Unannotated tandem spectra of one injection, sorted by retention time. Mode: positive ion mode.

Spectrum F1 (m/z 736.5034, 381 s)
{"ions": [[115.0772,8],[182.0089,11],[191.0989,11],[227.1347,8],[260.1011,7],[283.2615,42],[284.2665,14],[290.8711,8],[351.1112,8],[365.1259,7],[394.0168,8],[402.3539,100],[403.3645,29],[404.3741,16],[433.2834,8],[471.7092,8],[479.2782,9],[490.3215,8],[553.3151,8],[558.7238,9],[694.2673,8],[694.3932,8]]}

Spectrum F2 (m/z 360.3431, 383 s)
{"ions": [[105.0325,29],[111.0836,15],[153.0889,20],[163.0724,28],[241.1768,15],[250.2301,14],[283.2654,18],[295.1779,12],[298.1192,18],[299.2750,20],[303.1957,16],[307.3025,12],[317.2097,8],[319.2157,15],[324.3318,17],[330.1140,10],[342.3394,22],[349.4242,15],[357.4164,8],[358.1534,20],[358.3399,25],[360.3466,100]]}

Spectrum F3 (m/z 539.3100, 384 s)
{"ions": [[103.0591,67],[163.1486,80],[193.1238,67],[217.0477,60],[217.1503,60],[223.1539,75],[230.1021,100],[245.0963,60],[275.1921,57],[281.1606,75],[295.0786,80],[369.2308,73],[369.2716,72],[395.1912,60],[425.1317,57],[425.1728,78],[445.1883,55],[498.4868,68],[505.3537,62],[536.2919,72],[536.3841,55],[537.3370,65]]}

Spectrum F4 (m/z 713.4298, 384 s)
{"ions": [[132.9915,19],[197.0770,19],[233.0643,27],[243.1434,23],[258.7229,31],[361.2418,21],[428.2522,21],[486.3546,25],[540.8508,20],[553.3738,19],[620.2681,29],[633.3633,19],[659.3171,20],[682.8666,21],[693.5285,27],[694.4356,21],[695.3919,22],[706.8105,21],[709.9094,19],[711.4188,33],[711.4415,39],[713.4372,100]]}

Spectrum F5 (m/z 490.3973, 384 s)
{"ions": [[106.8804,32],[126.0964,32],[283.2585,75],[285.9028,31],[298.2822,36],[314.6906,32],[344.1941,30],[354.2024,35],[365.1373,30],[373.0331,38],[379.1742,38],[411.2086,30],[427.1820,34],[437.1826,33],[442.2284,52],[461.2466,33],[465.2390,34],[472.2673,34],[487.1669,35],[488.2807,86],[488.7585,38],[490.4011,100]]}

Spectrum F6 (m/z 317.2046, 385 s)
{"ions": [[84.9098,24],[148.8289,28],[149.0604,43],[155.1098,47],[158.8126,35],[168.0970,26],[213.2087,52],[221.2253,43],[271.2276,29],[273.1255,28],[302.8904,13],[315.1952,29],[315.3085,31],[315.3348,25],[317.2082,100]]}

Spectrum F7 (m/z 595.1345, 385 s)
{"ions": [[149.0239,38],[193.0497,26],[196.0945,19],[207.0291,23],[223.0716,28],[237.1381,21],[254.1427,22],[291.1902,21],[302.1668,20],[303.1571,20],[303.1918,19],[307.1485,21],[341.0807,21],[359.0844,19],[385.0878,100],[403.2357,21],[471.3288,23],[559.3401,22],[577.1320,68],[577.3669,23],[578.1359,39],[591.4341,21]]}

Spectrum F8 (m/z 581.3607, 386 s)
{"ions": [[115.0750,28],[134.0977,34],[139.1105,27],[167.1050,28],[225.0636,30],[238.0769,27],[262.1143,26],[286.3132,26],[294.1286,29],[294.9518,30],[387.1069,36],[395.3056,27],[399.1733,48],[517.8048,33],[523.1447,40],[539.1233,27],[578.1365,56],[578.3417,50],[579.1296,54],[579.3168,46],[579.3926,28],[581.3602,100]]}

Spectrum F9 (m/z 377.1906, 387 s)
{"ions": [[105.0343,13],[116.8797,13],[127.0748,14],[139.9097,11],[140.0911,10],[164.8842,12],[171.0281,10],[184.8445,12],[196.1418,15],[213.1649,10],[232.1320,9],[233.1003,9],[235.1377,9],[297.2381,100],[297.2760,11],[297.2886,17],[298.2398,23],[315.2446,12],[316.0296,12],[335.1516,11],[375.1999,10],[375.3618,15]]}

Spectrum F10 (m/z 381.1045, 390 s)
{"ions": [[105.0444,84],[107.0469,90],[145.1033,78],[166.0771,54],[179.0030,63],[197.0430,83],[211.1731,56],[213.0311,59],[216.0250,70],[221.1184,63],[237.8954,100],[247.0533,78],[289.0066,59],[342.0917,63],[361.1200,89],[361.1993,62],[363.0799,81],[364.2090,49],[365.1326,70],[365.2771,67],[371.1126,79],[379.2896,65]]}

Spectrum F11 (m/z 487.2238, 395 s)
{"ions": [[152.0903,8],[222.8799,9],[232.1287,10],[239.9689,9],[277.0059,11],[282.2422,8],[299.1053,8],[365.1477,8],[373.1762,8],[374.7563,8],[384.1423,7],[401.1623,21],[406.1719,12],[419.1777,14],[424.1789,21],[428.3829,8],[439.3189,8],[442.1901,19],[443.2070,15],[455.3399,8],[469.3380,8],[487.2304,100]]}

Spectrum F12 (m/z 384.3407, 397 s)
{"ions": [[109.1016,5],[111.9241,5],[128.9484,6],[187.1328,5],[189.9723,5],[239.1806,5],[270.0030,6],[273.9583,9],[283.2622,24],[284.2726,11],[317.2481,5],[319.2324,6],[320.1261,6],[324.3419,8],[345.1765,7],[353.1427,6],[359.2090,7],[365.6884,5],[373.6557,5],[381.8837,5],[382.1288,6],[384.3464,100]]}

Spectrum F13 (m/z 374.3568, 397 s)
{"ions": [[136.9243,8],[162.1027,7],[228.0564,7],[243.8077,8],[256.9328,8],[259.9854,7],[261.1227,7],[263.1270,8],[263.1626,7],[283.2639,8],[292.1350,8],[307.0786,6],[318.7103,7],[321.3202,7],[327.1907,7],[338.3303,6],[338.3622,8],[355.3116,7],[371.1054,8],[372.1595,20],[372.3464,17],[374.3608,100]]}

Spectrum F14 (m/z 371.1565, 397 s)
{"ions": [[107.0470,42],[121.1023,44],[165.1220,49],[167.0792,52],[187.1436,53],[235.0340,38],[255.2384,45],[269.2480,38],[287.8982,56],[303.1639,44],[310.3098,41],[310.3518,42],[317.8688,49],[326.8416,50],[328.2077,85],[338.3622,40],[346.2234,40],[351.2788,41],[355.7882,41],[356.3531,62],[365.7265,48],[369.1697,100]]}

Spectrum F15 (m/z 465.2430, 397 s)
{"ions": [[127.1601,13],[148.8531,12],[212.0598,13],[239.1775,13],[244.9838,12],[329.1810,16],[345.0102,15],[357.2087,12],[365.1464,15],[385.2204,16],[385.2926,100],[386.2923,52],[402.1644,12],[414.7796,12],[419.1643,24],[420.1679,13],[424.1714,14],[442.1972,13],[458.1607,14],[460.2036,12],[463.3087,31],[465.2373,14]]}

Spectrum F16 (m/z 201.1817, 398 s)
{"ions": [[95.0888,13],[101.0724,17],[116.8647,11],[117.0994,19],[119.8616,11],[127.9875,10],[131.1114,14],[135.9874,12],[136.1197,8],[139.1153,11],[163.1460,12],[167.1436,11],[178.9809,14],[181.1802,15],[201.1841,100]]}

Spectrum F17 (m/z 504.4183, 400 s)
{"ions": [[101.0623,16],[110.0662,17],[171.0281,14],[193.0903,12],[227.1270,15],[229.2601,12],[245.1362,11],[311.2890,28],[312.2967,17],[313.0117,11],[324.3203,11],[419.2217,11],[422.1487,12],[439.1233,13],[449.3210,15],[468.3387,11],[484.3718,11],[485.3754,11],[489.8319,11],[497.9351,11],[501.3270,12],[504.4241,100]]}

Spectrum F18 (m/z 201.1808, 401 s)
{"ions": [[107.0884,27],[117.9385,25],[126.0961,31],[129.0613,27],[156.9917,22],[159.9658,34],[201.1838,100]]}

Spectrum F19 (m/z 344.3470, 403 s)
{"ions": [[105.0341,49],[120.0654,40],[135.0418,23],[146.1024,27],[155.0574,28],[161.0904,40],[162.9474,29],[163.0773,100],[164.0774,24],[188.0976,25],[203.9673,33],[222.9928,28],[229.2087,29],[246.0782,33],[265.1484,29],[272.2738,25],[326.3453,67],[327.3559,23],[328.1270,26],[342.1874,24],[342.3347,69],[344.3513,93]]}

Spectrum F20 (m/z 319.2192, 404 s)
{"ions": [[103.0550,20],[139.8957,17],[204.8981,13],[224.7740,20],[225.0546,13],[227.1976,15],[263.0819,12],[277.1731,17],[277.2095,9],[302.2429,15],[315.7787,9],[317.2127,9],[319.2234,100]]}

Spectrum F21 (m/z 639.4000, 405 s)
{"ions": [[104.1063,24],[123.0773,20],[184.0765,50],[199.0925,25],[213.0926,26],[227.1588,21],[271.1578,22],[287.1897,21],[317.1562,30],[347.1618,22],[371.1595,21],[375.1972,54],[377.2542,24],[391.1934,38],[453.3321,26],[540.3832,33],[549.8210,27],[553.2999,100],[561.3970,69],[563.0228,24],[621.3788,21],[637.2955,42]]}

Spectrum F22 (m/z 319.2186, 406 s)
{"ions": [[87.0525,92],[99.8913,83],[143.1300,53],[146.8494,68],[151.0883,70],[186.2355,51],[219.9898,100],[232.9852,70],[247.2134,87],[264.1162,53],[276.1470,79],[279.2249,66],[281.1405,81],[315.1532,57],[316.2389,47],[317.1208,49],[317.2131,92]]}

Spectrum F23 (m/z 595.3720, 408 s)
{"ions": [[126.0648,41],[155.0642,62],[171.0608,39],[218.0835,37],[230.1076,41],[245.1300,53],[267.1519,39],[284.1817,44],[325.2312,38],[331.1754,46],[332.1920,39],[360.7191,64],[470.2528,41],[495.1540,39],[509.2724,83],[517.3694,100],[518.3675,63],[537.3006,43],[546.9861,41],[548.6678,38],[553.8455,39],[589.8758,45]]}

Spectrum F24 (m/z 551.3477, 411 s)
{"ions": [[127.0412,6],[137.1293,7],[145.0100,6],[232.1290,7],[316.7166,5],[323.2675,6],[351.2042,5],[371.1744,5],[415.1850,5],[444.0504,6],[461.2845,5],[465.2466,7],[484.2625,5],[519.2776,7],[519.7539,7],[521.2660,5],[526.8383,7],[531.3891,6],[548.8268,5],[549.3298,11],[549.3842,6],[551.3538,100]]}

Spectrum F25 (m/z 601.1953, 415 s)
{"ions": [[83.9461,6],[109.1017,6],[128.0731,7],[129.0683,6],[133.0832,7],[233.0811,6],[273.1815,6],[309.1995,6],[315.3015,6],[409.2652,6],[468.8476,7],[485.3452,6],[507.2836,6],[525.4189,6],[556.3082,7],[580.3299,8],[594.2014,6],[597.3980,6],[598.4200,8],[598.6392,6],[599.4673,6],[601.2042,100]]}

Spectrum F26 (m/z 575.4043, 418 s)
{"ions": [[125.0992,4],[181.1586,3],[211.1387,4],[235.1256,3],[275.1224,5],[326.1475,4],[332.4137,5],[365.1407,4],[379.1777,4],[379.2513,3],[385.1853,5],[393.3531,3],[412.4239,4],[417.3129,3],[454.0970,3],[487.3553,3],[510.0845,3],[516.6007,4],[529.3586,4],[530.3345,3],[573.1313,3],[575.4129,100]]}

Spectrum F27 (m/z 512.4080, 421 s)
{"ions": [[133.0902,12],[134.0929,12],[155.0179,14],[169.1962,11],[177.1132,28],[201.1545,14],[205.1658,14],[257.2459,11],[277.1689,14],[301.2701,37],[309.1851,13],[327.1984,49],[328.2101,13],[345.3094,12],[380.3719,13],[381.8718,12],[399.1729,12],[453.3462,12],[479.3560,13],[495.3912,100],[496.3919,23],[512.4148,85]]}

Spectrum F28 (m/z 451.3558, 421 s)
{"ions": [[105.0322,10],[133.0849,54],[175.1047,10],[177.1165,23],[195.1237,13],[199.1749,9],[213.2205,23],[221.1303,10],[257.2487,14],[259.2604,10],[283.1742,84],[284.1716,17],[285.2665,10],[301.2854,18],[302.1837,12],[302.2941,11],[319.2942,10],[364.3104,14],[366.2136,12],[383.1826,9],[385.1816,21],[451.3614,100]]}

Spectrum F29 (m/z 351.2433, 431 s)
{"ions": [[119.0262,88],[159.1163,36],[189.1613,82],[239.1130,50],[254.2125,55],[261.1775,79],[280.1034,43],[293.7191,55],[309.1890,57],[313.2972,100],[318.3091,64],[325.1491,68],[332.8639,66],[349.1968,98],[349.2632,54]]}

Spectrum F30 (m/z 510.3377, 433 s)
{"ions": [[75.8920,16],[101.0104,16],[102.9096,12],[133.0833,15],[151.8256,13],[177.1150,15],[244.0921,15],[307.8082,12],[309.8754,16],[311.2503,17],[311.2970,100],[313.3020,16],[327.1994,32],[339.1354,12],[351.2119,13],[416.1917,16],[430.3947,23],[431.3938,14],[435.3324,17],[507.3042,13],[508.3062,14],[508.4992,18]]}

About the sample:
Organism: Homo sapiens
MS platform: maXis
Material: skin swab
Clinical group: healthy
Extract: ethanol-water (1:1)
Method: electrospray ionization (positive), C18 reverse phase, maXis Impact
Dataset: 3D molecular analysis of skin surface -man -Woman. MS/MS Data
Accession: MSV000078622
